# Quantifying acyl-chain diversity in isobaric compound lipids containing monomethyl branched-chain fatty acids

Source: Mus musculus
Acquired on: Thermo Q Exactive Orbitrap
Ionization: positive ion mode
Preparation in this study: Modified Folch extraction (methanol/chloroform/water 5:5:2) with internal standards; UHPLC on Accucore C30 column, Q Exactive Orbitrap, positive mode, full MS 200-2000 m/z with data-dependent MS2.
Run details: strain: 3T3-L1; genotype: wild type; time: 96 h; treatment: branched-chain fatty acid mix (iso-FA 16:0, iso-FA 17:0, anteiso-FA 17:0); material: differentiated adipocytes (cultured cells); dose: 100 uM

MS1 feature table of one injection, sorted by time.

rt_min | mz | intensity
23.81 | 481.4247 | 8.9e5
23.81 | 797.7406 | 7.7e5
23.81 | 812.6718 | 5.9e5
23.81 | 851.6353 | 3.2e5
23.82 | 535.4721 | 2.6e6
23.82 | 799.6211 | 2.2e6
23.82 | 847.6777 | 1.9e6
23.82 | 841.6051 | 3.7e5
23.84 | 479.4090 | 8.3e5
23.84 | 859.6786 | 7.4e5
23.84 | 1647.4485 | 6.9e5
23.84 | 505.4245 | 5.3e5
23.84 | 1646.4435 | 4.0e5
23.85 | 908.7910 | 3.8e5
23.87 | 918.7538 | 9.8e5
23.87 | 509.4561 | 3.6e5
23.87 | 867.7809 | 3.6e5
23.88 | 849.6874 | 4.9e5
23.88 | 884.7700 | 4.2e5
23.90 | 731.6158 | 8.7e5
23.90 | 261.1481 | 5.0e5
23.90 | 729.6698 | 4.0e5
23.90 | 678.4772 | 3.6e5
23.90 | 934.8041 | 3.2e5
23.91 | 480.3950 | 5.4e5
23.92 | 901.8048 | 7.2e5
23.94 | 835.6777 | 3.3e6
23.94 | 910.7868 | 6.1e5
23.94 | 889.6664 | 5.8e5
23.94 | 1558.3193 | 3.8e5
23.95 | 479.3920 | 2.6e6
23.95 | 924.8003 | 8.4e5
23.95 | 938.8173 | 7.1e5
23.95 | 914.8171 | 6.5e5
23.95 | 898.7825 | 5.8e5
23.95 | 952.8318 | 5.8e5
23.95 | 912.8012 | 4.4e5
23.95 | 851.6543 | 4.2e5
23.95 | 1585.3358 | 3.6e5
23.97 | 899.7091 | 1.2e6
